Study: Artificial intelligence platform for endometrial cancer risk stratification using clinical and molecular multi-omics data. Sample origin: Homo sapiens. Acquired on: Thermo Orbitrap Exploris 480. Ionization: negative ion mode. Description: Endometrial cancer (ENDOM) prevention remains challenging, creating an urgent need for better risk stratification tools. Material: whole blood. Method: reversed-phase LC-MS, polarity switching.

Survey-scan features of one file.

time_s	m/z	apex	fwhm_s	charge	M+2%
44	395.055	2.0e6	3	-	-
44	360.878	1.9e6	3	-	-
44	398.958	1.7e6	4	-	-
44	463.026	1.7e6	4	-	-
44	420.833	1.3e6	4	-	-
44	423.003	1.3e6	3	-	-
44	206.939	1.0e6	6	-	-
44	228.986	1.0e6	3	-	-
44	414.933	8.1e5	3	-	-
44	188.021	8.0e5	3	-	-
44	126.905	6.9e5	6	-	-
44	278.874	6.8e5	5	-	-
44	480.962	6.6e5	3	-	-
44	342.997	6.0e5	3	-	-
45	162.957	2.9e6	8	-	-
45	277.024	1.9e6	4	-	-
45	223.082	1.6e6	3	-	-
45	222.969	1.4e6	3	-	-
45	400.955	1.3e6	4	-	-
45	288.924	1.1e6	6	-	-
45	456.917	8.8e5	3	-	-
45	418.836	8.3e5	5	-	-
45	472.891	7.2e5	3	-	-
45	389.037	6.1e5	3	-	-
45	536.751	6.0e5	3	-	-
46	199.038	6.3e6	4	-	-
46	322.856	5.5e6	6	-	-
46	240.049	5.2e6	6	-	-
46	185.994	5.0e6	5	-	-
46	217.012	4.2e6	8	-	-
46	320.859	4.1e6	6	-	-
46	264.897	2.9e6	7	-	-
46	262.900	2.6e6	7	-	-
46	253.093	2.3e6	3	-	-
46	112.052	2.0e6	3	-	-
46	204.942	1.9e6	7	-	-
46	340.827	1.6e6	5	-	-
46	450.844	1.1e6	4	-	-
46	396.788	9.5e5	5	-	-
46	254.977	8.1e5	4	-	-
46	378.817	7.3e5	4	-	-
46	398.786	7.1e5	3	-	-
46	512.706	6.5e5	3	-	-
46	252.980	2.6e6	6	-	-
46	324.853	2.6e6	6	-	-
46	338.830	2.4e6	8	-	-
46	226.033	2.3e6	4	-	-
46	336.833	1.8e6	7	-	-
46	187.991	1.5e6	5	-	-
46	738.725	1.4e6	5	-	-
46	724.750	1.3e6	4	-	-
46	380.815	1.0e6	7	-	-
46	678.770	9.4e5	4	-	-
46	476.941	9.2e5	4	-	-
46	105.019	7.4e5	14	-	-
46	382.812	7.1e5	5	-	-
46	706.780	6.9e5	3	-	-
46	644.916	6.1e5	4	-	-
47	228.085	5.5e6	3	-	-
47	374.914	3.8e6	5	-	-
47	318.952	2.4e6	7	-	-
47	664.793	2.3e6	5	-	-
47	145.540	1.3e6	4	-	-
47	856.640	1.2e6	4	-	-
47	266.894	1.2e6	5	-	-
47	432.872	1.1e6	4	-	-
47	378.908	1.1e6	5	-	-
47	468.935	1.1e6	3	-	-
47	448.846	9.8e5	4	-	-
47	798.682	9.6e5	3	-	-
47	280.871	8.2e5	5	-	-
47	452.841	8.0e5	3	-	-
47	838.669	7.9e5	3	-	-
47	720.755	7.8e5	4	-	-
47	586.958	7.5e5	4	-	-
47	452.962	7.3e5	7	-	-
47	566.760	7.1e5	3	-	-
47	492.828	6.5e5	3	-	-
47	239.017	5.9e5	4	-	-
47	780.712	5.8e5	3	-	-
48	316.955	4.6e6	5	-	-
48	123.043	4.4e6	5	-	-
48	530.905	3.6e6	9	-	-
48	408.981	3.5e6	10	-	-
48	376.911	3.4e6	5	-	-
48	434.870	1.8e6	5	-	-
48	392.885	1.8e6	5	-	-
48	390.888	1.7e6	5	-	-
48	119.035	1.6e6	11	-	-
48	666.791	1.4e6	6	-	-
48	740.723	1.4e6	5	-	-
48	164.954	1.2e6	10	-	-
48	332.929	1.1e6	6	-	-
48	132.030	1.1e6	3	-	-
48	444.943	1.0e6	3	-	-
48	158.106	9.2e5	4	-	-
48	436.866	9.0e5	4	-	-
48	840.667	8.7e5	3	-	-
48	508.802	7.8e5	3	-	-
48	308.098	7.1e5	4	-	-
